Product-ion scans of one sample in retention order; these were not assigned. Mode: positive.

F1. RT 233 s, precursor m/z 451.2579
STRONG	451.2633 449.3130 171.1292 436.2769 189.0868 232.8871 231.1187 152.0776 433.2014 364.1828 236.1353 336.1471 435.2436 449.2083
MEDIUM	299.0624 431.2300 395.1491 417.0444 432.2130 263.1406 398.2890 235.1253 309.1293 396.1139 237.0955 129.0554 367.0298 252.1235 449.2643 247.0858 249.1776 437.1577 387.0466 244.8503 416.2491 433.2593

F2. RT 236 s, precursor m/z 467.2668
STRONG	467.2728 323.2182 431.2216
MEDIUM	437.9268 287.1543 139.0543 241.1100 385.0679 402.9643 311.1843 465.2472 211.0967 293.1785 243.1362 311.1528 216.1728 251.1269 465.1364 391.2465 416.2611 365.1280 145.0943 181.1059 157.1174 259.1156 199.0642 272.0869 409.2056 341.1663 433.1889 449.2784 226.0782 281.1293 429.2300 167.0423 309.1712

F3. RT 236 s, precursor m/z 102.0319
STRONG	90.5242 79.0213 87.5120
MEDIUM	97.0243 89.0211

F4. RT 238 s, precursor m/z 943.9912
STRONG	943.9858 182.0515 706.0180 145.0751 499.2239 471.1885 180.0774 181.0471 197.0974 745.1045 775.2875 793.2527 163.0786 325.1045 397.1076 268.1207 868.7758
MEDIUM	313.1126 338.9887 515.1617 845.3167 205.0634 598.3253 836.2380 408.1407 149.0917 310.0842 530.1318 655.0335 681.8771 475.1712 564.1992 611.0743 707.2969 427.2843 606.1993

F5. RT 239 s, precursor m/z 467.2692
STRONG	467.2747 149.0552 240.1170 261.2383 465.2640 140.0691 251.1300 281.2025 319.1779 165.0876 352.1774 301.1044 157.0999 395.2121 413.2489 121.0357 135.1118 159.0970 266.1678 139.0477 403.1996 338.0887 415.0694 297.0888 444.3944 239.0862 385.2299
MEDIUM	296.1507 431.2339 231.1247 289.1147 428.0199 449.2395 264.9950 294.1050 447.2361

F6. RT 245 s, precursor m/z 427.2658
STRONG	427.2673
MEDIUM	143.0683 383.1686 175.1469 208.0891 386.1119 327.7119 345.1581 273.1865 401.1602 425.1294 395.1252 370.8328 140.0644 295.1936 251.1300 425.2815 143.1087 150.1324 177.1124 217.1354 250.1575 270.0805 243.1144 307.1087 413.2489 412.2917 303.1743 395.2517 165.0953 353.0921 181.1513 147.0813 185.1275 409.0125 167.1400

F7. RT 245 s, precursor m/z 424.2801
STRONG	424.2773 351.2524 119.1252 422.2609 225.1137 152.0873 111.0794 203.1378 339.1768 269.1808 95.0817 109.0605 371.2770 173.1217 117.0965 164.9625
MEDIUM	225.1495 312.9050 127.0712 156.0749 395.1173 223.1317 367.1782 140.0409 270.8520 409.2658 93.0745 109.0999 229.1525 270.1818 110.0655 249.1147 369.3145 370.2396 196.1384 258.1916

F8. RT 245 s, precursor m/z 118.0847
STRONG	118.0859
MEDIUM	100.0255
WEAK	109.4511

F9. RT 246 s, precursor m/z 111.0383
STRONG	88.0204 79.0195 99.0101 87.0013 96.0067 108.0146
MEDIUM	101.9975

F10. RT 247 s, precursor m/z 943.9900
STRONG	943.9929 938.2396 805.3530 628.2404 168.0717 161.0615 178.0556 340.1169 463.1321 651.3853 343.1154 653.0201 383.1493 616.5608 207.0638 812.8000 416.0016 519.2532 513.3134 431.2340 547.1327 551.3677 519.3347 385.1403 940.4330 397.1551 301.0872 359.0415 431.1556 775.1102 783.8017 367.2354 417.1742 453.0398 288.1084 613.3121

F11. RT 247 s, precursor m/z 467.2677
STRONG	467.2711 465.2742 465.2641 465.2473 449.2834 464.5107 318.1843 125.0601 233.1996 139.0501 280.1269 293.1342 360.1649 173.1035 251.1287 449.2397
MEDIUM	133.0493 285.0930 400.8441 287.0499 352.2149 192.1057 219.0908 273.1504 294.2108 237.1720 447.2573 244.1478 422.3019 149.1305 333.1613 208.9389 127.9961 205.1203 451.2523 350.1621

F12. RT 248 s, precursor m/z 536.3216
STRONG	221.1319 390.2172 438.1559 311.0688 223.1348 442.7578 465.2310 510.9068 533.3500 518.2935 286.0304 497.1253 140.0669 493.2016 131.0892 277.1869 97.0635 191.0767 503.1628 515.2838 486.3077 505.1267 519.2715 303.0672 369.0284 339.1938 349.1995 266.1550 501.2708 502.2689 521.3575 536.3238 187.1455 198.0447 519.3123 473.3011

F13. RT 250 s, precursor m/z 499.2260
STRONG	261.1066 262.1075 497.2381 463.2732 178.0476 229.0712
MEDIUM	82.8701 189.0867 164.1083 127.0712 156.0754 276.1319 490.4370 173.1035 264.1898 261.1512 169.0835 397.1471 404.4901 309.1152 439.9718 465.1835 465.2736 214.1142 483.3309 131.0709 147.0789 259.0388 159.0820 282.0934 342.1547 365.1279 222.1024 260.8658 278.2070 466.2518

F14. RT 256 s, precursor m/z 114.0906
STRONG	114.0915
MEDIUM	98.0707

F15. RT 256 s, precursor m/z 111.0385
STRONG	97.0281 74.9746 99.0121 88.0234
MEDIUM	86.0987

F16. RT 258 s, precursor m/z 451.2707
STRONG	139.0546 438.9342 278.1739 251.1286 405.7826 145.0631 358.1230 368.2228 387.2421 199.1119 433.2776 257.0207 168.0871 384.2240 300.2152 413.2167 449.2722 149.0553 400.1161 133.0997 189.1223 235.0876 280.1935 431.2464 393.1402 415.2255 191.1398 406.3154 449.2162 399.2775 415.1749 433.2547 107.9526 323.1039 414.2357 356.0381

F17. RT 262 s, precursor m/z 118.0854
STRONG	118.0852
MEDIUM	99.9539

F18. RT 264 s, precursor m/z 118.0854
STRONG	118.0845
MEDIUM	87.0458 107.5316

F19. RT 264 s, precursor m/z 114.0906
STRONG	114.0900
MEDIUM	77.9733

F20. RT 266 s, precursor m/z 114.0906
STRONG	114.0899
MEDIUM	114.0639 114.4549

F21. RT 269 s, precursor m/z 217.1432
STRONG	217.1400 135.0783 147.9869 107.0848 153.0942 199.1400 181.1567 125.0960 183.1368 163.1471 159.1222
MEDIUM	103.8996

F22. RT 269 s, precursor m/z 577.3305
STRONG	577.3281 508.2006 150.1056 333.2303 379.1982 353.0436 291.7167 522.2246 158.1582 106.0709 310.1682 325.1869 175.1470 189.0840 411.1826 559.3194 558.4248 541.3265 322.1362 332.1099 239.7722 299.1931 475.2009 133.0837 157.0999 278.1441 566.1415 197.1169 375.2099 405.1261 419.2436 354.0604 574.4113
MEDIUM	575.3693 159.1197 377.1300

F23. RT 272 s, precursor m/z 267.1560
STRONG	267.1574 229.9897 162.0115 173.0642 175.0706 95.0856 223.1317 226.0483 109.0999 249.1979 153.1237
MEDIUM	187.0693 249.1398 251.1899

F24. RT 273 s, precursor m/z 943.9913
STRONG	943.9789 557.3024 217.1969 567.3386 233.0903 122.0351 347.1850 572.0693 819.2851 550.2385 878.4704 208.0662 428.1515 155.0658 842.7750 301.1044 854.0024
MEDIUM	561.5059 885.5314 306.1166 467.2395 647.3932 397.1549 438.9382 442.2556 277.0973 585.2822 893.2921 298.9695 137.0621 544.2023 439.1006 107.0457 443.1214 851.6512 235.0916

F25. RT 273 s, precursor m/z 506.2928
STRONG	227.1241 125.1023 333.1031 303.1604 153.0917 121.1013 241.0328 324.9646 453.2494
MEDIUM	139.0288 263.1310 167.0731 181.1237 177.0860 202.1077 213.0856 469.9161 451.4881 472.2621 488.3040 503.1891 204.8869 283.1360 471.2636 283.1487 163.1115 283.1589 506.2931 440.1719 299.1551 490.2696 175.1522 195.1374 455.2681 371.2501 291.1498

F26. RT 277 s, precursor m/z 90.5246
STRONG	88.0237 79.0140 89.0229

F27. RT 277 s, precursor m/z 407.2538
STRONG	407.2535 139.0484 371.2364 275.0592
MEDIUM	125.0934 219.1113 405.2538 123.0451 391.2383 117.0685 354.8910 277.1799 141.0944 359.2334 307.1817 179.0649 111.0441 303.1534 317.1672 338.9811 212.1608 203.1292 353.2376 229.1402 391.2973 225.9107 253.0648 405.2218 363.2650 140.0620 173.0746
WEAK	262.3253 374.1398

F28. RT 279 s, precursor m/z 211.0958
STRONG	149.0569 179.0836 195.1245 151.0960 168.0742 154.0870
MEDIUM	84.0324

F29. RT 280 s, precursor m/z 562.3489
STRONG	124.0816 235.0734 149.0965 524.2435 243.1672 523.7885 233.0752 498.2532 301.1114 233.1480 515.9425 264.1640 134.0878 265.1407 263.1698 343.1888 528.3252 295.2107 547.4025 308.1234 546.2078 99.0536 313.1653 109.1041 111.0878 265.1860 545.3254 197.1141 321.1593 562.3565 122.0329 546.3007 348.1859 293.1649 345.2321 489.3503

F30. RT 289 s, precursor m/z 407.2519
STRONG	407.2550 139.0506
MEDIUM	397.7338 291.1941 339.2120 405.2566 190.1160 167.0706 185.0924 392.3602 137.1297 229.0381 325.1547 179.1103 353.2604 389.2124 207.0896 405.2022 209.0683 207.0610 370.2245 391.3488 140.0504 313.7391 390.2210 155.1104 251.1459 365.1281 136.0702 310.8864 278.2403 251.2152 350.1511 405.2903 373.2256 279.2327

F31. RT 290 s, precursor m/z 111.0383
STRONG	88.0222 91.0242 77.9979 106.0320 79.0337 111.0416
MEDIUM	98.1160

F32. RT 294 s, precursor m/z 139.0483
STRONG	84.9590 97.0772 102.9717 93.0151 93.0419

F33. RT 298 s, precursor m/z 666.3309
STRONG	666.3264 155.0680 217.1054 354.9177 650.3008 173.0773 656.5253 325.2731 416.9877
MEDIUM	640.2412 459.1920 184.0716 233.0753 334.9710 332.7081 228.1485 169.0836 175.0682 411.0941 214.1405 349.2516 227.1348 275.9372 375.8920 587.1021 437.2534 467.2055 338.2663 557.3076 600.3354 555.3008 349.1996 412.1871 664.3623 136.0772 632.3733

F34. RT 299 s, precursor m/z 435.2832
STRONG	435.2851 433.1408 433.2572 427.7238 151.1474 118.0839 162.1051 285.1701
MEDIUM	83.0530 156.0750 175.0706 267.0702 433.7268 157.0849 418.1293 217.0769 403.1130 111.0773 347.2184 135.1164 286.0806 139.0474 235.1221 123.1158 324.0550 328.0538 184.1389 416.2732 417.2302 221.1583 391.1835 133.0974 300.9492 366.2912 384.0759 416.3057

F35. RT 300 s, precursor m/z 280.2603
STRONG	280.2612
MEDIUM	85.0633 181.0951 233.0964 113.0978 220.9367 148.1126 224.9020 262.9203 152.0653 80.9450 262.9763 278.2534
WEAK	130.9116 188.1012 226.0274

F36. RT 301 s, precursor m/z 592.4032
STRONG	245.1343 227.1285 439.2693 178.1245 539.2744 140.0691 280.0702 125.9910 474.7289 590.2992 388.1924 513.2139 167.1039 279.2125 589.7198 557.2999 311.1841 530.8410 377.1876 402.2341 418.2466 177.1097 318.1770 228.1272 325.1329 331.1865 539.4000 541.3399 590.3828 215.1800 287.1002 289.1857 197.1140 560.0886 343.2475 398.2332

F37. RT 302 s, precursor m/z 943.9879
STRONG	943.9918
MEDIUM	234.1478 384.8867 194.0504 463.2647 474.9934 846.1837 421.1996 441.0901 718.0540 573.2302 245.0463 881.3720 613.3466 135.0125 225.1556 353.0473 417.1702 510.1429 696.3845 789.1537 177.0517 472.1900 671.3643 785.1603 313.1231 484.9932 778.7785 889.5175 308.0815 441.3752 456.2868 877.4693 891.9501 911.2001 372.1318

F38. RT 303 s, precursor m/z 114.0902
STRONG	114.0907
MEDIUM	79.0514

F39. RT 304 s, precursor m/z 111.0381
STRONG	88.0212 100.0295 74.9781 97.0279 87.0010

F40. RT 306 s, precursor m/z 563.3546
STRONG	563.3531 561.3279 369.2322 506.0204 337.1172 255.1596 211.0274 489.3239 267.1807 297.1403 373.2386 95.0430 508.2857 560.2208 395.1174 505.4214 214.1142 447.2951 523.2063 347.2147 543.8130 153.0868 527.2748 183.1018 314.9621 227.1256 262.0680 402.2463 419.2392 427.1568 107.0807 525.1224 217.1443 393.2190 525.3012 189.1114

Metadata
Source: Homo sapiens
Acquired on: maXis
Sample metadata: time: week 9; treatment: personal products resumed; material: skin swab, Arm; clinical group: healthy; method: C18 positive ESI, maXis Q-TOF
Dataset: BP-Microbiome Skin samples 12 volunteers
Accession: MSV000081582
